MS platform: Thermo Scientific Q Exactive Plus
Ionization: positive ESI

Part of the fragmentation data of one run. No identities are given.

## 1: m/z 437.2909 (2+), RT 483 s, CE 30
strong (>30%): 87.0442 89.0597 133.0859
medium (5-30%): 73.0289 103.0390 131.0706 177.1121 180.1012 221.1389 303.1704 811.4882 828.5139 829.5139
weak (<5%): 73.0655 80.0548 84.0811 90.0632 97.4246 99.0441 102.0678 103.0755 107.0707 117.0911 134.0897 175.0965 257.9977 258.6561 812.4872

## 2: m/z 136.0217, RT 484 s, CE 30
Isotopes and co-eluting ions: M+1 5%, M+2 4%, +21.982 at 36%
strong (>30%): 68.0228 68.0267 97.4252 136.0215
medium (5-30%): 51.1476 54.3912 57.1646 86.7115 112.3295

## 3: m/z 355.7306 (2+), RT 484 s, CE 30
strong (>30%): 59.0498 67.7565 73.0289 89.0598 133.0857 177.1116 339.2382
medium (5-30%): 73.0651 80.0548 87.0442 90.0630 91.0576 97.4232 98.0965 102.0679 117.0909 124.0759 155.0992 175.1333 183.1865 199.1256 210.1130 211.1806 221.1385 221.6378 243.1516 283.1747 338.1595

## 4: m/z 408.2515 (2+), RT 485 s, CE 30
strong (>30%): 87.0442 89.0598 103.0390 133.0860
medium (5-30%): 59.0498 73.0289 80.0548 102.0676 103.0754 124.0807 131.0703 147.0652 155.0991 177.1123 199.1254 221.1386 243.1518 265.1648 391.2254 391.7270 399.7386
weak (<5%): 58.0420 73.0653 90.0631 146.0938 229.6520 251.6649 400.2396

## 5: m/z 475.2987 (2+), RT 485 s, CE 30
strong (>30%): 87.0442 89.0598 133.0859
medium (5-30%): 67.7925 67.7967 73.0290 131.0702 177.1125 206.0813 221.1378 250.6572 272.6696 457.7809 458.2872
weak (<5%): 73.0653 80.0548 86.0964 97.4220 97.4284 102.0675 113.0597 117.0914 155.0992 206.6307 219.1223 228.6433 243.1511 448.7737

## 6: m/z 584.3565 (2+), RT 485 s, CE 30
strong (>30%): 89.0598 133.0860 567.3309
medium (5-30%): 87.0441 95.0491 111.0441 113.0598 137.0600 151.0972 155.0702 177.1122 195.1228 239.1498 567.8318 568.3276 575.8448 576.3440
weak (<5%): 81.0339 99.0441 131.0705 199.0961 287.1478 316.1808 327.2026 375.2022 523.3061 545.3165 957.5495

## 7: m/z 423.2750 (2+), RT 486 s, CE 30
strong (>30%): 89.0597 133.0858
medium (5-30%): 73.0289 80.0547 87.0441 102.0675 124.0806 177.1121 199.1253 221.1385 243.1515 406.2483 406.7502 414.7615
weak (<5%): 73.0652 90.0630 131.0702 134.0891 146.0936 155.0990 221.6404 229.6519 265.1644 415.2623 591.3593

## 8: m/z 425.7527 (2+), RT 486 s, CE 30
strong (>30%): 89.0598 133.0859
medium (5-30%): 87.0440 90.0632 134.0895 144.0770 166.0906 177.1121 180.1017 188.1034 210.1169 221.1389 232.1299 254.1427 408.2550 417.2394 417.7387 525.2884 569.3140 613.3412 657.3661 701.3935
weak (<5%): 73.0291 99.5602 276.1553 614.3489 658.3677 702.4006

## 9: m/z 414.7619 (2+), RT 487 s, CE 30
strong (>30%): 89.0598 133.0859
medium (5-30%): 73.0289 80.0547 87.0442 102.0675 103.0389 124.0806 155.0991 177.1121 199.1252 221.1385 243.1515 406.2484
weak (<5%): 58.0419 73.0653 90.0630 107.0702 131.0703 134.0890 146.0937 164.1044 221.6405 265.1649 406.7502 547.3339 591.3575 635.3862

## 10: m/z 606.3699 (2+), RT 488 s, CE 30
strong (>30%): 89.0598 103.0390 117.0546 133.0860
medium (5-30%): 87.0442 97.4251 111.0441 131.0703 147.0652 155.0704 161.0813 175.0602 177.1124 195.1225 219.0868 283.1755 343.1664 589.3250 589.8400 597.8561
weak (<5%): 95.0492 103.0756 113.0600 131.0345 205.1070 235.1190 249.1324 590.3141

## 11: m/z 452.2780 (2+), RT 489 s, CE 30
strong (>30%): 87.0442 89.0598 103.0390 133.0860
medium (5-30%): 67.9603 73.0290 73.0652 80.0549 97.4208 97.4273 102.0676 103.0754 109.0577 131.0702 147.0649 155.0991 177.1121 199.1252 221.1389 243.1521 404.2319 412.7462 434.7579 435.2566 443.7627
weak (<5%): 124.0804 175.0966 191.0907

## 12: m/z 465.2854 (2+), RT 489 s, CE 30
strong (>30%): 87.0442 89.0598 133.0859 448.2590
medium (5-30%): 68.1319 69.0340 83.0493 99.0440 111.0440 155.0699 177.1121 241.1356 263.1496 285.1631 448.7614 456.7726 457.2758
weak (<5%): 73.0289 90.0632 103.0391 122.0654 129.0546 131.0701 175.0964 219.1228 221.1385 307.1752 675.3811
